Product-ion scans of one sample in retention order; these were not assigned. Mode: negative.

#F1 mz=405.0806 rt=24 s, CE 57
{(68.9949 0.903);(77.9854 0.075);(112.9849 1.000);(128.1160 0.070);(175.1463 0.081);(205.1922 0.074);(317.6582 0.086)}

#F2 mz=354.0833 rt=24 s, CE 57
{(59.0362 0.055);(61.9875 1.000);(69.6022 0.056);(70.5503 0.057);(74.5916 0.050);(101.6924 0.051)}

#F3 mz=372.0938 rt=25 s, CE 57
{(61.9874 1.000)}

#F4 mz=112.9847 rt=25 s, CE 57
{(68.9949 1.000)}

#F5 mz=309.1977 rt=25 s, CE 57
{(71.0490 0.054);(83.0493 0.053);(107.0499 0.093);(109.0287 0.953);(109.0650 0.067);(111.0443 0.616);(121.0650 0.047);(123.0445 0.062);(135.0806 0.068);(137.0237 1.000);(143.0497 0.061);(145.0652 0.078);(161.0602 0.047);(163.0759 0.061);(171.0656 0.068);(177.1282 0.057);(189.0551 0.052);(193.1230 0.178);(207.0658 0.095);(237.1135 0.193);(251.0564 0.049);(281.1015 0.087)}

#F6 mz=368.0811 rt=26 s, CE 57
{(57.9748 1.000)}

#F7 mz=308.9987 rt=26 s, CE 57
{(109.0288 1.000);(111.0446 0.638);(137.0242 0.920);(190.1285 0.274);(239.8353 0.271);(306.1786 0.265)}

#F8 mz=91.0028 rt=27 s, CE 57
{(53.6417 0.939);(55.9965 0.829);(65.3055 1.000)}

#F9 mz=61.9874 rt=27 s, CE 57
{(53.0518 0.006);(61.9874 1.000)}

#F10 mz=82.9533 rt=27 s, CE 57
{(66.9583 0.126);(82.9533 1.000)}

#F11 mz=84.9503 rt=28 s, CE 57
{(52.9604 0.011);(68.9554 0.112);(84.9503 1.000)}

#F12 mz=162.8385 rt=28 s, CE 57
{(73.0319 0.026);(74.0425 0.025);(107.0498 0.025);(118.9925 0.032);(162.8386 1.000)}

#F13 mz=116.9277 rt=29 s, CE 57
{(73.0283 0.063);(99.9249 0.668);(116.9277 1.000)}

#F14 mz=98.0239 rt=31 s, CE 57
{(92.5885 0.143);(98.0241 1.000)}

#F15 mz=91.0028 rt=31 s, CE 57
{(54.2964 0.949);(71.7620 0.875);(79.2989 1.000)}

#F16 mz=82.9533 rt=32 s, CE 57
{(66.9583 0.122);(82.9532 1.000)}

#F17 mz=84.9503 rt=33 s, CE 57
{(52.9603 0.007);(68.9554 0.125);(84.9503 1.000)}

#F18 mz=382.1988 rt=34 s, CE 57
{(61.9367 0.193);(92.9481 0.189);(116.0706 0.322);(136.0981 0.237);(168.0659 0.316);(213.1227 0.249);(299.6941 0.249);(382.1999 1.000)}

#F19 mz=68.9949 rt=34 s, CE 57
{(60.9035 0.042);(68.9948 1.000)}

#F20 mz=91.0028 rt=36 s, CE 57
{(51.0007 1.000);(67.2244 0.981);(67.9237 0.846)}

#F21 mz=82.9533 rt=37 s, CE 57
{(66.9583 0.115);(82.9533 1.000)}

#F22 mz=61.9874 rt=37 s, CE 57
{(54.0318 0.011);(61.9875 1.000)}

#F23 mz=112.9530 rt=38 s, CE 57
{(68.9948 1.000);(97.9293 0.071);(112.9529 0.073)}

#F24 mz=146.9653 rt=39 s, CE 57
{(61.9874 1.000);(87.9241 0.105);(102.9479 0.197);(123.9459 0.056)}

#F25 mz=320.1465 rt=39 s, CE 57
{(61.9875 1.000);(109.0018 0.061);(113.0517 0.058);(237.0768 0.065)}

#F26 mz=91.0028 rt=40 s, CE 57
{(54.3423 0.971);(55.8581 1.000)}

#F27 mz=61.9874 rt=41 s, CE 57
{(61.9874 1.000)}

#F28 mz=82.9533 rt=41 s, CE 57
{(66.9583 0.111);(82.9532 1.000)}

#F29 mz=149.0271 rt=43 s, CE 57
{(52.2520 0.806);(57.6366 0.841);(68.0985 0.994);(134.9900 1.000)}

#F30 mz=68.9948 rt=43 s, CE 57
{(68.9948 1.000)}

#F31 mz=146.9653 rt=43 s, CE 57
{(61.9874 1.000);(87.9242 0.061);(102.9479 0.108)}

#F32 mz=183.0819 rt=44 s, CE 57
{(139.0506 0.099);(139.0918 0.955);(183.0818 1.000)}

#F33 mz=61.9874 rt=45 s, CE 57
{(61.9874 1.000)}

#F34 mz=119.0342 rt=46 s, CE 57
{(66.0760 0.380);(69.9327 0.334);(71.0128 1.000);(101.9234 0.550);(119.0344 0.491)}

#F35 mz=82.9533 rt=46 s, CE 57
{(66.9583 0.127);(82.9533 1.000)}

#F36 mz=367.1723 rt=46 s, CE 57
{(63.3403 0.212);(84.9015 0.220);(88.9572 0.231);(95.6707 0.237);(152.7578 0.243);(183.0815 1.000)}

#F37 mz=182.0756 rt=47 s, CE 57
{(108.0446 0.169);(138.0558 0.297);(138.0853 1.000);(147.8842 0.058);(182.0754 0.942)}

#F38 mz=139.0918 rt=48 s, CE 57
{(53.5373 0.130);(60.7508 0.130);(65.1611 0.117);(70.3796 0.124);(93.0542 0.125);(105.1873 0.133);(111.0080 0.137);(139.0917 1.000)}

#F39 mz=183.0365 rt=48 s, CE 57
{(139.0918 1.000)}

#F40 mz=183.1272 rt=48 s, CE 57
{(139.0918 1.000)}

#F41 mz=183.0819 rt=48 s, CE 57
{(139.0918 0.938);(183.0820 1.000)}

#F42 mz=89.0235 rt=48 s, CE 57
{(59.0129 1.000);(89.0236 0.627)}

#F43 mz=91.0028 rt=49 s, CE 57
{(58.3899 0.896);(60.7910 0.867);(72.0093 0.913);(77.7626 1.000)}

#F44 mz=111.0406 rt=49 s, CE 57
{(93.6010 1.000);(96.7461 0.853)}

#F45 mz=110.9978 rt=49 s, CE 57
{(67.0293 0.273);(68.0131 0.506);(110.9984 1.000)}

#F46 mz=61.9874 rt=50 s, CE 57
{(60.0472 0.008);(61.9874 1.000)}

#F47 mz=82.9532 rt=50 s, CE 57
{(66.9583 0.124);(82.9533 1.000)}

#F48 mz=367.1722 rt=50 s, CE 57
{(72.0289 0.680);(77.8608 0.646);(101.7647 0.735);(105.5462 0.667);(106.4845 0.682);(118.8161 0.657);(171.6406 0.733);(183.0815 1.000)}

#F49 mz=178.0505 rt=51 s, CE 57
{(67.0668 0.166);(113.8849 0.166);(134.0601 1.000);(178.0506 0.830)}

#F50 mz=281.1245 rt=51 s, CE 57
{(53.9561 0.981);(144.1512 1.000);(233.8080 0.982)}

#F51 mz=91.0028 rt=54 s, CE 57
{(63.4960 0.811);(70.4120 0.994);(73.0286 0.946);(73.8480 1.000)}

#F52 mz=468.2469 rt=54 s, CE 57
{(50.4131 0.764);(52.6901 0.692);(53.3801 0.741);(63.1621 0.870);(72.4739 0.891);(74.7558 0.880);(81.5152 0.881);(108.7061 0.810);(118.4865 1.000);(135.3297 0.885);(212.6089 0.894)}

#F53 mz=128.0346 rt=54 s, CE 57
{(79.9564 0.115);(128.0345 1.000)}

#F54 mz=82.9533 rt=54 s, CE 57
{(66.9584 0.129);(82.9533 1.000)}

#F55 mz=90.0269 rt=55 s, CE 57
{(66.0390 0.050);(76.4060 0.047);(86.6648 0.049);(90.0270 1.000)}

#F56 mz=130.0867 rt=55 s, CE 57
{(56.1918 0.042);(130.0866 1.000)}

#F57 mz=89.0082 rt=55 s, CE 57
{(60.3273 0.489);(71.0130 1.000);(71.4465 0.545);(72.2968 0.553);(87.0077 0.833)}

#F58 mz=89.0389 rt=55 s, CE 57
{(71.0125 1.000);(78.1709 0.324);(87.0078 0.609)}

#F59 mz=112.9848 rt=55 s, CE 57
{(68.9949 1.000)}

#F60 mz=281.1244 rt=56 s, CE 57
{(55.4162 0.110);(61.9874 1.000);(73.4246 0.119);(85.4257 0.109);(98.5732 0.115);(102.2871 0.129);(104.9439 0.120);(187.4513 0.120)}

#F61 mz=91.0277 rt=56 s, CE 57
{(61.4518 0.064);(76.9476 0.075);(91.0277 1.000)}

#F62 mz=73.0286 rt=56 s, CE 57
{(61.9611 0.021);(65.3928 0.020);(73.0286 1.000)}

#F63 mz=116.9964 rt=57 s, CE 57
{(73.0286 1.000);(99.0080 0.126)}

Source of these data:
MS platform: Thermo Q Exactive HF hybrid Orbitrap
Run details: treatment: PicrotinPicrotoxinin; material: bacterial growth medium; medium: Brain Heart Infusion; run type: medium control; dose: 20 µM
Data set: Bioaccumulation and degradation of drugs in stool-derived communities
